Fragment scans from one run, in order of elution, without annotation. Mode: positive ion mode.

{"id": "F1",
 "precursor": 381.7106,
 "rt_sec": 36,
 "mass_to_charge": [84.043,84.080,91.053,101.070,119.048,129.065,129.102,136.075,137.079,147.044,181.097,215.139,239.149,240.134,275.104,291.174,292.129,300.178,343.234,367.209,373.198,381.710],
 "int": [74,87,128,37,105,39,276,999,70,84,156,202,100,91,31,40,65,32,49,32,36,54]}

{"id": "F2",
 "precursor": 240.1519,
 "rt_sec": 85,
 "mass_to_charge": [83.059,84.082,86.095,87.100,110.070,147.089,150.104,155.085,156.076,157.080,162.100,162.124,166.061,183.155,191.071,199.180,207.127,211.141,219.092,227.175,235.117,236.123],
 "int": [41,30,999,84,621,27,26,27,984,75,47,34,38,27,25,154,39,79,35,30,277,27]}

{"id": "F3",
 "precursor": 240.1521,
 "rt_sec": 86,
 "mass_to_charge": [83.060,86.096,87.099,95.055,110.070,111.071,156.076,157.078,166.058,175.105,183.148,199.179,200.178,208.127,211.143,227.182,234.125,235.118,236.122],
 "int": [30,999,30,21,476,24,970,99,53,24,38,97,25,24,54,26,26,224,50]}

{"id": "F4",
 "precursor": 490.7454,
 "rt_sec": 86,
 "mass_to_charge": [84.046,84.081,86.096,110.071,116.071,120.079,129.100,130.050,176.118,217.133,229.156,244.129,245.128,246.130,261.123,289.161,341.180,360.687,361.189,361.690,488.249,488.316],
 "int": [27,38,34,171,145,106,86,28,29,52,66,117,81,30,45,31,90,999,407,73,110,50]}

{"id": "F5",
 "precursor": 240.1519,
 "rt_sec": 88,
 "mass_to_charge": [83.059,86.096,87.097,95.057,110.071,111.075,120.080,130.108,156.075,157.078,162.098,166.061,183.150,199.181,200.182,211.143,214.136,222.082,235.119],
 "int": [53,999,137,29,374,52,31,27,740,89,33,66,37,98,45,33,25,21,179]}

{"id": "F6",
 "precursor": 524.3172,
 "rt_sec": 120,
 "mass_to_charge": [86.095,87.099,102.053,110.069,118.084,129.101,131.119,143.118,157.098,171.086,171.113,175.105,217.119,235.096,242.148,288.192,289.195,290.196,332.147,411.170,472.242,521.240],
 "int": [781,38,36,31,56,86,24,34,24,22,157,179,28,30,30,999,138,23,64,26,25,62]}

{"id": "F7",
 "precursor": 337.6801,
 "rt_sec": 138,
 "mass_to_charge": [84.043,115.086,120.081,130.049,136.075,143.117,144.120,147.076,171.112,227.103,233.128,234.132,244.129,245.132,261.123,262.125,268.165],
 "int": [75,29,25,167,124,731,49,204,152,109,211,26,999,97,132,21,43]}

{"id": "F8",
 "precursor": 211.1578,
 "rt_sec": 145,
 "mass_to_charge": [86.101,87.103,98.066,114.098,115.104,126.084,137.078,138.137,139.137,153.073,154.083,155.090,155.162,156.167,167.166,183.161,184.165,194.132,211.157],
 "int": [122,6,48,24,8,6,5,58,6,16,98,21,31,5,6,101,9,7,999]}

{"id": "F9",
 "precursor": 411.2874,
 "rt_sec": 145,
 "mass_to_charge": [86.102,98.102,110.078,112.118,116.078,139.132,141.149,153.112,167.129,169.144,181.108,195.125,197.141,198.144,215.153,216.156,244.181,294.201,298.196,299.198,365.278,411.287],
 "int": [77,49,37,89,37,112,61,330,74,192,97,128,340,38,999,86,61,47,550,69,60,230]}

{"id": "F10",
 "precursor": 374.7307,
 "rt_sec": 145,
 "mass_to_charge": [84.053,84.089,86.106,102.066,104.063,116.083,120.093,122.073,129.115,130.100,140.086,147.129,167.100,168.103,185.112,215.108,217.157,226.181,233.120,243.107,244.193,245.192],
 "int": [135,123,80,119,126,83,120,62,74,109,47,173,742,48,373,86,172,104,431,50,999,126]}

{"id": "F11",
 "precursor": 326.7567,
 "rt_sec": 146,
 "mass_to_charge": [84.057,86.109,101.086,115.104,130.070,147.099,169.160,170.163,183.178,185.194,186.197,191.177,197.159,198.160,211.176,213.193,214.196,227.138,244.168,245.171,310.260,311.261],
 "int": [88,403,21,29,196,248,255,28,28,437,51,45,164,25,40,176,24,174,999,110,149,27]}

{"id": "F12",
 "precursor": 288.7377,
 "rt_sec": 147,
 "mass_to_charge": [83.076,86.113,93.063,95.079,110.093,111.096,116.093,117.097,138.093,161.141,178.170,179.171,183.185,206.170,223.201,224.204,251.201,252.204],
 "int": [25,226,22,32,999,60,728,42,39,33,266,20,28,36,430,49,474,59]}

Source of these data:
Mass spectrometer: maXis
Study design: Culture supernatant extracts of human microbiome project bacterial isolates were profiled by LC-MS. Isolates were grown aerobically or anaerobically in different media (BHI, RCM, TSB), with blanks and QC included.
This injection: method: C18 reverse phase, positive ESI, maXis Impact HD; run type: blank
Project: HMP cultures full set
